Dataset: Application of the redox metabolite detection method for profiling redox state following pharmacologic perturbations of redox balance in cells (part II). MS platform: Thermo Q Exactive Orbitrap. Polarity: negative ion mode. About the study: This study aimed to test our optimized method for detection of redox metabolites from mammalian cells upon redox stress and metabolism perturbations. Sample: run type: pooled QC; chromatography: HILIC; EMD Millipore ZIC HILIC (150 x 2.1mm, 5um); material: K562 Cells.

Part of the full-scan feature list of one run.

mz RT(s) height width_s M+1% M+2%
114.038 121 2.2e5 9 - -
99.986 121 2.0e5 8 - -
340.203 121 2.0e5 8 - -
437.287 121 1.9e5 7 - -
226.181 121 1.5e5 5 - -
266.989 121 1.5e5 4 - -
689.176 122 4.8e5 7 34 -
396.088 122 4.5e5 11 42 -
243.992 123 4.3e5 5 - -
289.085 123 3.5e5 6 - -
333.065 123 3.5e5 9 - -
389.027 123 2.9e5 6 - -
233.155 123 2.3e5 22 - -
344.027 123 1.8e5 5 - -
587.360 123 1.8e5 11 52 -
223.029 123 1.5e5 3 - -
674.489 123 1.2e5 17 - -
351.218 123 1.1e5 15 - -
568.364 123 8.5e4 4 - -
641.214 125 7.9e5 6 47 -
242.176 125 7.6e5 9 13 -
341.281 125 4.3e5 10 15 -
430.145 125 2.7e5 6 - -
807.600 125 2.6e5 21 - -
714.512 125 2.1e5 15 - -
422.231 125 1.5e5 20 - -
437.268 125 1.3e5 6 - -
305.097 125 1.2e5 7 - -
225.008 125 9.0e4 7 - -
233.093 125 9.0e4 4 - -
592.108 125 8.3e4 4 - -
287.086 125 8.2e4 4 - -
315.081 125 8.1e4 9 - -
220.147 125 8.1e4 9 - -
370.108 125 8.0e4 4 - -
528.295 125 7.5e4 9 - -
536.504 125 6.3e4 6 - -
258.008 126 3.7e5 5 - -
347.244 126 2.6e5 8 20 -
351.034 126 2.3e5 8 - -
184.020 127 5.3e5 9 - -
168.984 127 3.3e5 6 - -
393.981 127 3.2e5 7 18 -
229.135 127 2.7e5 13 - -
181.087 127 2.6e5 9 - -
514.285 127 2.5e5 7 17 -
255.984 127 2.2e5 7 - -
185.118 127 1.9e5 9 - -
134.895 127 1.7e5 13 - -
289.932 127 1.4e5 4 - -
143.916 127 1.4e5 41 - -
788.551 127 1.2e5 17 - -
700.504 127 1.2e5 17 - -
779.570 127 1.1e5 11 - -
277.018 127 8.3e4 6 - -
128.035 127 7.5e4 9 - -
574.384 127 7.4e4 11 - -
457.054 127 7.1e4 9 - -
261.492 127 6.8e4 9 - -
292.192 127 6.2e4 9 - -
152.989 129 9.5e5 11 - -
195.030 129 7.7e5 6 - -
295.898 129 3.8e5 6 - -
122.991 129 2.5e5 9 - -
243.974 129 2.3e5 8 - -
517.989 129 1.6e5 6 - -
321.001 129 1.5e5 10 - -
426.969 129 1.4e5 13 - -
159.103 129 1.3e5 13 - -
238.067 129 1.1e5 8 - -
123.902 129 1.0e5 11 - -
95.980 129 9.8e4 13 - -
253.145 129 8.1e4 17 - -
281.060 129 7.5e4 13 - -
243.114 129 7.5e4 6 - -
259.948 129 7.5e4 6 - -
313.120 129 7.2e4 6 - -
431.230 129 7.0e4 6 - -
236.125 129 6.4e4 13 - -
297.896 130 9.2e4 6 - -
294.179 130 9.0e4 9 - -
243.171 130 8.8e4 6 - -
260.493 130 8.8e4 7 - -
171.103 131 8.2e5 17 - -
197.987 131 6.4e5 15 - -
268.065 131 3.7e5 8 15 -
170.028 131 2.8e5 9 - -
205.920 131 2.6e5 6 - -
155.992 131 1.7e5 13 - -
780.580 131 1.4e5 32 - -
163.062 131 1.1e5 80 - -
228.161 131 1.1e5 5 - -
231.124 131 1.0e5 10 - -
293.918 131 1.0e5 4 - -
344.036 131 7.2e4 13 - -
221.155 131 6.9e4 6 - -
360.240 131 6.0e4 6 - -
698.518 131 5.9e4 15 - -
313.250 131 5.7e4 6 - -
291.920 133 2.9e5 6 - -
